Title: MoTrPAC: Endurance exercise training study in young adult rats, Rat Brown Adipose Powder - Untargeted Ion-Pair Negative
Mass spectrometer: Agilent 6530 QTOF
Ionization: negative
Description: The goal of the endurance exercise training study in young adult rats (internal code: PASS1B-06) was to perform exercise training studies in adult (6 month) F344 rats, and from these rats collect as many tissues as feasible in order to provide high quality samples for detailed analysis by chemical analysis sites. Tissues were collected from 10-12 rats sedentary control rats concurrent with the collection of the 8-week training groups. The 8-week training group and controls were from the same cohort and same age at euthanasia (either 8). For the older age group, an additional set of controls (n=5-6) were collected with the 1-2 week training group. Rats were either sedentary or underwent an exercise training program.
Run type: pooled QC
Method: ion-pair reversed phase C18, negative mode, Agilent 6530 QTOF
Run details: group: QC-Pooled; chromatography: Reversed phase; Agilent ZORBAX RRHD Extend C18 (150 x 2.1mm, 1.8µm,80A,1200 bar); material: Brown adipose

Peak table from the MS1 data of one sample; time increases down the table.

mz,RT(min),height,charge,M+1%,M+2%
311.038,6.40,2.8e3,-,-,-
550.103,6.40,2.1e3,-,-,-
307.035,6.42,7.5e3,-,-,-
182.014,6.42,2.6e3,-,-,-
133.053,6.44,1.0e4,-,-,-
313.052,6.44,3.2e3,-,-,-
279.060,6.45,8.0e3,1,18,-
346.047,6.45,7.8e3,-,-,-
273.988,6.45,6.3e3,-,-,-
410.047,6.45,6.1e3,-,-,-
385.058,6.45,4.0e3,-,-,-
144.031,6.45,3.6e3,-,-,-
391.073,6.45,3.4e3,-,-,-
201.038,6.47,9.2e3,-,-,-
277.024,6.47,5.0e3,-,-,-
352.064,6.47,4.4e3,-,-,-
316.038,6.47,3.9e3,-,-,-
458.059,6.47,3.7e3,-,-,-
359.027,6.47,3.0e3,-,-,-
286.026,6.47,2.8e3,-,-,-
275.984,6.47,2.3e3,-,-,-
277.060,6.47,2.3e3,-,-,-
126.020,6.47,2.2e3,-,-,-
398.040,6.47,2.1e3,-,-,-
387.082,6.49,9.5e3,1,18,-
256.059,6.49,8.5e3,-,-,-
419.049,6.49,3.1e3,1,33,-
389.038,6.49,2.9e3,-,-,-
428.052,6.49,2.9e3,-,-,-
210.038,6.49,2.9e3,-,-,-
353.991,6.49,2.8e3,-,-,-
381.109,6.49,2.5e3,-,-,-
247.014,6.50,6.7e3,-,-,-
204.965,6.50,4.6e3,-,-,-
287.053,6.50,4.0e3,-,-,-
324.088,6.50,3.5e3,-,-,-
111.021,6.50,3.0e3,-,-,-
368.029,6.50,2.8e3,-,-,-
286.969,6.50,2.7e3,-,-,-
329.017,6.52,6.1e3,-,-,-
171.028,6.52,4.3e3,-,-,-
155.002,6.52,3.1e3,-,-,-
368.972,6.52,2.6e3,-,-,-
247.994,6.52,2.3e3,-,-,-
336.964,6.52,2.2e3,-,-,-
146.046,6.52,2.2e3,-,-,-
436.945,6.52,2.1e3,-,-,-
234.976,6.54,8.8e3,-,-,-
316.980,6.54,6.9e3,-,-,-
346.992,6.54,2.5e3,-,-,-
476.960,6.54,2.3e3,-,-,-
306.951,6.55,3.0e3,-,-,-
417.002,6.55,2.7e3,-,-,-
469.007,6.55,2.6e3,-,-,-
318.974,6.55,2.4e3,-,-,-
236.947,6.55,2.3e3,-,-,-
311.100,6.57,9.2e3,-,-,-
549.062,6.57,6.6e3,-,-,-
346.297,6.57,5.6e3,-,-,-
388.958,6.57,5.4e3,-,-,-
333.082,6.57,5.1e3,-,-,-
387.012,6.57,4.9e3,-,-,-
236.971,6.57,4.8e3,-,-,-
398.980,6.57,4.1e3,-,-,-
408.991,6.57,3.8e3,-,-,-
401.047,6.57,3.6e3,-,-,-
571.040,6.57,3.3e3,-,-,-
480.985,6.57,2.5e3,-,-,-
601.044,6.57,2.3e3,-,-,-
400.975,6.57,2.2e3,-,-,-
281.004,6.57,2.1e3,-,-,-
555.083,6.59,5.2e3,-,-,-
276.941,6.59,5.0e3,-,-,-
377.056,6.59,3.3e3,-,-,-
579.072,6.59,3.3e3,-,-,-
196.029,6.59,3.2e3,-,-,-
363.011,6.59,3.1e3,-,-,-
571.129,6.59,2.8e3,-,-,-
577.058,6.59,2.7e3,-,-,-
409.068,6.59,2.6e3,-,-,-
319.043,6.59,2.6e3,-,-,-
330.059,6.59,2.4e3,-,-,-
577.149,6.59,2.4e3,-,-,-
475.017,6.59,2.3e3,-,-,-
456.995,6.59,2.2e3,-,-,-
525.074,6.60,9.0e3,-,-,-
283.067,6.60,5.9e3,-,-,-
307.072,6.60,5.8e3,-,-,-
122.976,6.60,5.6e3,-,-,-
364.968,6.60,5.4e3,-,-,-
531.091,6.60,5.0e3,-,-,-
620.163,6.60,4.3e3,-,-,-
385.005,6.60,3.8e3,-,-,-
200.955,6.60,3.1e3,-,-,-
287.025,6.60,2.5e3,-,-,-
541.039,6.60,2.4e3,-,-,-
393.090,6.62,9.6e3,-,-,-
214.084,6.62,7.5e3,-,-,-
334.017,6.62,6.7e3,-,-,-
132.924,6.62,5.8e3,-,-,-
485.092,6.62,5.4e3,1,29,102
323.041,6.62,4.8e3,-,-,-
433.143,6.62,4.6e3,-,-,-
314.009,6.62,4.5e3,-,-,-
325.034,6.62,4.2e3,-,-,-
663.083,6.62,4.2e3,-,-,-
317.091,6.62,3.9e3,-,-,-
297.084,6.62,3.7e3,-,-,-
493.110,6.62,3.4e3,-,-,-
146.983,6.62,3.1e3,-,-,-
92.928,6.62,2.8e3,-,-,-
303.050,6.62,2.6e3,-,-,-
115.921,6.62,2.6e3,-,-,-
347.044,6.62,2.6e3,-,-,-
391.081,6.62,2.4e3,-,-,-
515.103,6.62,2.4e3,-,-,-
285.086,6.64,1.0e4,-,-,-
431.149,6.64,8.7e3,-,-,-
409.168,6.64,7.1e3,-,-,-
445.068,6.64,7.1e3,-,-,-
443.074,6.64,7.0e3,-,-,-
381.037,6.64,6.0e3,1,30,-
378.981,6.64,5.8e3,-,-,-
507.135,6.64,5.6e3,-,-,-
429.155,6.64,4.7e3,-,-,-
315.097,6.64,4.2e3,-,-,-
463.040,6.64,4.2e3,-,-,-
369.084,6.64,3.7e3,-,-,-
351.084,6.64,3.7e3,-,-,-
589.135,6.64,3.6e3,-,-,-
367.088,6.64,3.3e3,-,-,-
411.162,6.64,3.3e3,-,-,-
491.111,6.64,3.1e3,-,-,-
505.001,6.64,3.1e3,-,-,-
399.025,6.64,3.0e3,-,-,-
407.173,6.64,3.0e3,-,-,-
513.151,6.64,2.9e3,-,-,-
505.140,6.64,2.8e3,-,-,-
309.062,6.64,2.6e3,-,-,-
116.051,6.64,2.4e3,-,-,-
421.016,6.64,2.4e3,-,-,-
567.080,6.64,2.3e3,-,-,-
394.957,6.64,2.2e3,-,-,-
671.160,6.64,2.1e3,-,-,-
465.087,6.64,2.1e3,-,-,-
361.072,6.65,1.1e4,1,23,98
141.017,6.65,9.3e3,-,-,-
423.004,6.65,5.1e3,-,-,-
374.992,6.65,4.4e3,-,-,-
305.024,6.65,3.8e3,-,-,-
99.926,6.65,3.6e3,-,-,-
124.008,6.65,3.4e3,-,-,-
100.934,6.65,3.3e3,-,-,-
321.017,6.65,3.1e3,-,-,-
282.958,6.65,3.0e3,-,-,-
509.129,6.65,2.9e3,-,-,-
357.097,6.65,2.8e3,-,-,-
196.896,6.65,2.7e3,-,-,-
587.137,6.65,2.7e3,1,59,-
498.992,6.65,2.5e3,-,-,-
131.945,6.65,2.4e3,-,-,-
299.006,6.67,8.6e3,-,-,-
381.008,6.67,6.1e3,-,-,-
461.046,6.67,3.3e3,-,-,-
483.025,6.67,2.5e3,-,-,-
361.976,6.67,2.4e3,-,-,-
1037.934,6.67,2.4e3,-,-,-
103.041,6.69,7.9e3,-,-,-
341.024,6.69,6.9e3,-,-,-
261.031,6.69,6.0e3,-,-,-
385.050,6.69,3.6e3,-,-,-
457.050,6.69,3.4e3,-,-,-
438.994,6.69,3.2e3,-,-,-
458.056,6.69,2.5e3,-,-,-
349.054,6.69,2.4e3,-,-,-
356.997,6.70,4.6e3,-,-,-
335.013,6.70,4.5e3,-,-,-
434.065,6.70,3.5e3,-,-,-
399.072,6.70,3.4e3,-,-,-
477.013,6.70,3.2e3,-,-,-
294.934,6.70,2.8e3,-,-,-
350.978,6.72,1.2e4,1,13,-
274.992,6.72,6.3e3,-,-,-
290.966,6.72,6.2e3,-,-,-
283.021,6.72,4.7e3,-,-,-
437.055,6.72,4.4e3,-,-,-
178.885,6.72,3.8e3,-,-,-
248.034,6.72,3.5e3,-,-,-
647.014,6.72,3.5e3,-,-,-
550.992,6.72,3.4e3,-,-,-
866.936,6.72,2.5e3,-,-,-
834.994,6.72,2.4e3,-,-,-
403.039,6.72,2.4e3,-,-,-
841.004,6.72,2.3e3,-,-,-
713.046,6.72,2.3e3,-,-,-
819.028,6.74,5.2e3,-,-,-
650.958,6.74,4.5e3,-,-,-
1013.020,6.74,4.2e3,-,-,-
1185.034,6.74,3.5e3,-,-,-
478.946,6.74,3.5e3,-,-,-
